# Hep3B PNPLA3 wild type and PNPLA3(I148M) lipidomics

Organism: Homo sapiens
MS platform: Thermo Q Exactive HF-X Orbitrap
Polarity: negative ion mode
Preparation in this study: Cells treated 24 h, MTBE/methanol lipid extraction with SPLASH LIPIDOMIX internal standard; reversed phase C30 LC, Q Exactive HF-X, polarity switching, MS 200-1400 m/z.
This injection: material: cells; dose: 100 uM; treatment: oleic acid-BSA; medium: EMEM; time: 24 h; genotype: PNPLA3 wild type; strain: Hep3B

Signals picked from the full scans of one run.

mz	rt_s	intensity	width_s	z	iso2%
750.5110	867	1.6e5	8	-	-
481.3322	867	1.6e5	29	-	-
612.5585	867	1.5e5	5	-	-
807.5592	867	7.7e4	6	-	-
680.5458	867	5.8e4	4	-	-
832.5151	868	2.7e5	27	-	-
694.5995	868	1.9e5	5	1	-
829.5981	868	1.3e5	8	-	-
1335.8514	868	8.5e4	13	-	-
888.5733	869	3.0e5	9	1	-
803.5844	869	1.5e5	9	-	-
1449.8451	869	1.2e5	5	1	-
946.5874	869	1.0e5	32	1	-
870.6222	869	7.5e4	10	-	-
1608.1947	869	7.1e4	4	-	-
208.4030	869	5.2e4	11	-	-
208.4078	869	4.3e4	12	-	-
726.6456	870	3.0e5	41	-	-
1689.2048	870	8.2e4	9	-	-
942.5773	870	6.4e4	11	-	-
302.8323	870	5.0e4	8	-	-
832.5333	871	2.0e5	25	-	-
848.5985	871	1.1e5	5	-	-
1336.8564	871	8.4e4	9	-	-
824.5812	871	7.4e4	11	-	-
968.5823	871	3.7e5	20	1	-
1262.7586	871	8.8e4	4	1	-
1149.7725	871	8.2e4	6	-	-
688.5885	872	1.9e5	9	1	-
991.6347	872	6.3e4	12	-	-
963.5686	873	1.6e5	27	-	-
790.5602	873	1.2e5	19	1	-
1030.5527	873	1.1e5	15	1	-
1014.5759	874	5.2e4	13	-	-
732.5552	875	1.8e5	17	-	-
611.5636	875	9.4e4	18	-	-
764.5587	876	9.3e4	6	1	-
800.6117	876	4.7e4	15	-	-
964.5698	876	4.4e4	7	-	-
1036.5700	877	1.6e5	20	1	-
892.6066	877	1.2e5	16	-	-
848.6041	877	8.3e4	8	-	-
828.5759	877	7.5e4	7	-	-
1617.2514	877	5.5e4	10	1	-
918.6434	877	5.2e4	7	-	-
581.1384	877	4.2e4	12	-	-
708.6149	878	1.4e5	6	1	-
1452.8950	878	1.0e5	7	1	61
865.5762	878	6.1e4	9	-	-
682.5991	878	5.0e4	4	-	-
934.6550	878	4.8e4	13	-	-
986.6242	878	4.3e4	7	-	-
897.6319	879	3.8e5	16	-	-
776.6026	879	8.4e4	7	-	-
214.3831	879	8.2e4	3	-	-
1104.5567	879	7.1e4	20	1	-
917.5768	879	5.9e4	11	-	-
1179.7824	879	5.8e4	4	-	-
718.5630	879	5.2e4	6	-	-
780.6375	879	4.5e4	7	-	-
862.5587	879	2.3e5	7	1	-
769.6218	879	2.0e5	15	1	-
1164.7624	879	2.0e5	6	1	34
894.6280	879	1.0e5	6	1	-
893.6119	879	6.3e4	13	-	-
930.5470	879	5.6e4	6	-	-
750.5854	879	5.1e4	7	-	-
854.5917	879	5.0e4	12	-	-
776.5453	880	1.7e5	72	-	-
882.6238	880	1.4e5	22	-	-
736.5754	880	9.6e4	8	1	-
650.5733	880	8.1e4	8	-	-
668.5842	880	6.4e4	6	-	-
959.6023	880	5.4e4	13	1	-
1076.8887	880	5.0e4	13	-	-
756.5522	880	4.2e4	8	-	-
1423.8278	881	1.3e5	6	1	31
864.5731	881	1.0e5	13	-	-
715.6127	881	5.8e4	33	-	-
1310.8390	881	5.7e4	12	-	-
898.6352	882	2.1e5	17	1	-
1508.9180	882	6.8e4	5	1	-
1397.8505	882	4.6e4	7	1	-
645.4484	882	4.5e4	12	-	-
965.6206	883	1.1e5	16	1	22
883.6260	883	8.1e4	19	-	-
803.5641	883	5.5e4	12	-	-
1391.3144	883	5.3e4	4	-	-
943.6279	883	5.0e4	7	-	-
1322.3278	883	4.8e4	6	1	-
1033.6084	883	4.5e4	11	-	-
1100.7059	883	4.5e4	6	-	-
650.5175	883	4.3e4	26	-	-
1032.7208	885	3.2e5	10	1	22
1249.8149	885	3.0e5	7	1	31
680.5456	885	1.0e5	7	1	-
810.5292	885	7.2e4	73	-	-
884.6388	886	3.6e5	23	1	18
692.5450	886	2.8e5	11	1	-
612.5575	886	1.3e5	7	1	-
300.0965	886	9.8e4	32	-	-
733.5584	886	9.6e4	11	-	-
760.5144	886	6.9e4	57	-	-
624.5574	887	3.2e5	10	1	-
832.6511	887	3.0e5	11	-	-
1305.8403	887	1.8e5	5	1	40
876.6248	887	1.3e5	7	1	22
986.7154	888	7.3e4	7	1	-
1309.8346	889	8.4e4	16	-	-
1135.7196	889	5.2e4	19	1	-
803.5898	889	8.6e4	6	-	-
314.1122	889	4.2e4	27	-	-
750.5861	890	5.4e4	6	-	-
763.6042	891	8.1e4	30	-	-
219.8783	891	6.9e4	21	-	-
1002.7104	891	6.3e4	7	1	-
1173.7993	891	5.2e4	6	-	-
682.5993	891	4.2e4	6	-	-
769.5715	892	1.4e5	32	-	-
811.5823	892	1.2e5	31	-	-
649.5136	892	9.2e4	35	-	-
216.8792	892	5.4e4	31	-	-
724.5709	892	4.5e4	6	-	-
629.4435	892	4.4e4	11	-	-
595.3255	892	4.2e4	15	-	-
676.5889	893	2.9e5	6	1	10
1095.8534	893	2.2e5	11	1	29
777.6348	893	1.9e5	33	1	12
1314.7523	893	1.9e5	6	1	32
866.5899	893	1.4e5	13	1	-
222.8778	893	1.2e5	14	-	-
1219.8047	893	1.1e5	8	1	37
1308.7356	893	8.0e4	6	1	-
1195.7689	893	7.9e4	6	1	-
1382.7412	893	7.3e4	6	1	-
221.8785	893	5.0e4	23	-	-
232.9308	893	4.6e4	16	-	-
1331.7284	893	4.5e4	5	-	-
230.9313	893	4.2e4	12	-	-
1132.7708	894	3.6e5	6	1	31
299.9190	894	1.8e5	28	1	-
1168.7508	894	1.5e5	7	1	60
657.4750	894	6.8e4	25	1	-
1262.7378	894	6.7e4	6	1	62
1075.8850	894	5.3e4	15	-	-
224.8799	894	4.8e4	14	-	-
271.0160	895	1.7e5	20	-	-
807.6496	895	5.5e4	20	-	-
875.6859	896	1.7e5	15	1	20
1038.6780	896	6.2e4	10	1	-
821.6133	896	5.1e4	18	-	-
407.1687	897	8.6e4	32	-	-
805.6443	898	4.0e5	21	1	-
840.6576	898	3.0e5	6	1	12
774.5869	898	1.2e5	7	1	-
706.5993	898	5.9e4	6	1	-
859.5867	898	5.2e4	10	1	-
872.6837	899	3.2e5	6	1	18
782.5710	899	6.0e4	9	1	-
940.6704	899	5.4e4	6	1	-
719.5866	899	4.4e4	22	-	-
838.5584	899	3.2e5	9	1	19
866.6304	899	8.4e4	20	-	-
974.5333	899	4.8e4	8	1	-
900.5304	899	4.6e4	6	1	-
1381.8572	900	3.0e5	7	1	42
906.5458	900	1.2e5	9	1	-
820.6086	900	9.6e4	26	-	-
751.5158	901	7.4e4	7	-	-
718.5619	901	6.4e4	5	-	-
973.6177	901	4.2e4	10	1	-
1161.7351	902	1.0e5	18	1	-
979.6349	902	9.2e4	14	-	-
1449.8432	902	4.7e4	6	1	53
783.6367	903	1.3e5	18	-	-
650.5732	904	3.3e5	6	1	-
248.9727	904	2.7e5	39	-	-
794.6114	904	1.6e5	4	1	-
870.5635	904	6.8e4	8	-	-
513.4514	904	4.9e4	18	-	-
726.6257	905	3.6e5	4	1	-
911.6481	905	3.1e5	18	1	-
1194.7747	905	1.9e5	6	1	36
527.4670	905	1.7e5	14	-	-
473.2824	905	1.3e5	20	-	-
221.1544	905	1.1e5	14	-	-
1347.8127	905	1.0e5	6	1	-
680.6200	905	9.2e4	5	-	-
269.2122	905	6.8e4	14	-	-
485.4199	905	6.8e4	14	-	-
1193.7888	905	5.3e4	5	-	-
980.6388	905	5.2e4	17	-	-
890.5887	905	4.9e4	5	-	-
750.5285	905	4.6e4	59	-	-
229.1442	905	4.3e4	42	-	-
613.5052	906	3.6e5	5	1	-
311.1686	906	3.2e5	339	-	-
1234.0417	906	2.0e5	5	1	-
214.3848	906	1.0e5	14	-	-
336.9416	906	9.0e4	10	-	-
